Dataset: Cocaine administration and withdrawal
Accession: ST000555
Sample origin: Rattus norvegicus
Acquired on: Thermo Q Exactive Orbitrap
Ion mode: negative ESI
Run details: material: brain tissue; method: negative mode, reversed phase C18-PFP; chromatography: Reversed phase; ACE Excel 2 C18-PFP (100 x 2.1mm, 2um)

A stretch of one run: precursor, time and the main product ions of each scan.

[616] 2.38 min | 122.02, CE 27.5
VS, >60%:
121.93
M, 5-25%:
77.92
W, <5%:
77.07

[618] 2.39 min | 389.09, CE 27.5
VS, >60%:
309.10; 307.11
S, 25-60%:
263.06; 233.12
M, 5-25%:
308.36; 310.08; 277.15; 289.07; 265.14; 245.13
W, <5%:
264.37; 248.05; 373.98; 344.18

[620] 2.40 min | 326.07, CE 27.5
VS, >60%:
282.12; 205.91
M, 5-25%:
207.06; 283.19
W, <5%:
281.24; 306.98

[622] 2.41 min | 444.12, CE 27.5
VS, >60%:
400.11
S, 25-60%:
427.04; 383.04
M, 5-25%:
192.01; 207.09
W, <5%:
283.13

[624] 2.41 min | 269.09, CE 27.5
VS, >60%:
251.02
S, 25-60%:
130.96; 225.13
M, 5-25%:
194.05; 241.05; 255.04; 207.18; 252.20
W, <5%:
181.11; 113.00

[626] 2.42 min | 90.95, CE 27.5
VS, >60%:
90.87
M, 5-25%:
71.03
W, <5%:
58.95; 89.03

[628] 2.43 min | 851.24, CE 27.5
VS, >60%:
820.20; 832.78
S, 25-60%:
842.22; 741.20; 833.64
M, 5-25%:
821.05; 828.92; 810.91; 750.28; 499.18; 829.79; 798.71; 801.99; 517.40

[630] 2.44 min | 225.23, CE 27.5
VS, >60%:
192.01; 82.93
S, 25-60%:
207.06; 193.01
M, 5-25%:
180.96; 143.03; 81.05; 125.03
W, <5%:
208.07

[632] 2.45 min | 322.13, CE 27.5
VS, >60%:
159.96
M, 5-25%:
161.01

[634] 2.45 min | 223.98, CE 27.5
VS, >60%:
191.97

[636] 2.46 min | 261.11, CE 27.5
VS, >60%:
217.05
S, 25-60%:
185.97
M, 5-25%:
199.03; 218.04; 85.93
W, <5%:
187.12

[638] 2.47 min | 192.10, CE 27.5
VS, >60%:
149.96; 191.93
M, 5-25%:
173.99; 120.94; 133.09; 149.08; 151.02; 165.09

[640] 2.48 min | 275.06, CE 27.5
VS, >60%:
127.05
M, 5-25%:
231.06; 147.08; 109.04; 230.08
W, <5%:
232.21; 127.99

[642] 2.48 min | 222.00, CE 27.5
VS, >60%:
160.01
S, 25-60%:
147.00; 204.08
M, 5-25%:
85.97; 73.93; 178.17; 203.36; 177.10

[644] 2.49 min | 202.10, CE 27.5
VS, >60%:
158.01
S, 25-60%:
130.02
M, 5-25%:
114.04; 139.95
W, <5%:
158.98

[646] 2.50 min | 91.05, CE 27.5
VS, >60%:
90.89
M, 5-25%:
71.04; 58.93
W, <5%:
88.98

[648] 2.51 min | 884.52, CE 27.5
VS, >60%:
773.56
S, 25-60%:
764.59
M, 5-25%:
774.52; 866.01; 755.78; 765.45
W, <5%:
866.80

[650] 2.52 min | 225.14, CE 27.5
VS, >60%:
82.98; 207.08
S, 25-60%:
192.03; 143.09
M, 5-25%:
80.98; 125.08; 178.06
W, <5%:
84.06; 181.09

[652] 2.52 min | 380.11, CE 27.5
VS, >60%:
363.06
M, 5-25%:
364.15

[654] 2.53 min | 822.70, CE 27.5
VS, >60%:
791.63
S, 25-60%:
805.15; 813.59; 804.48
M, 5-25%:
800.74; 792.45; 782.67
W, <5%:
795.40; 798.65

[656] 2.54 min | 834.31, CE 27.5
VS, >60%:
802.52; 811.72; 803.35; 816.23
S, 25-60%:
824.49; 815.41; 804.18
M, 5-25%:
793.50; 812.51; 789.19; 825.54; 790.37; 446.35; 817.38

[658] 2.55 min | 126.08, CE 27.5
VS, >60%:
126.03
M, 5-25%:
124.93

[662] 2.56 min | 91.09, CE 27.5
VS, >60%:
91.10
M, 5-25%:
71.01; 58.93; 88.86

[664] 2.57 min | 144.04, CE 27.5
VS, >60%:
143.97
W, <5%:
125.13

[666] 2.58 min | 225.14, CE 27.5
VS, >60%:
83.03
S, 25-60%:
207.19
M, 5-25%:
143.01; 80.90; 191.97; 125.00; 208.19

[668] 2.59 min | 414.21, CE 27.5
VS, >60%:
397.04
S, 25-60%:
341.13; 353.03
M, 5-25%:
396.08; 189.99; 398.06

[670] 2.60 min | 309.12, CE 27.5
VS, >60%:
264.99
M, 5-25%:
266.07

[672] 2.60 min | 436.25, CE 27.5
VS, >60%:
419.08
M, 5-25%:
420.12; 341.07; 377.06; 360.15

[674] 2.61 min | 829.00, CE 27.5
VS, >60%:
414.12
M, 5-25%:
353.08; 397.30

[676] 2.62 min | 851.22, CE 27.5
VS, >60%:
834.19; 436.14
S, 25-60%:
817.17
M, 5-25%:
835.23; 419.24; 414.10; 818.11; 437.22
W, <5%:
832.91
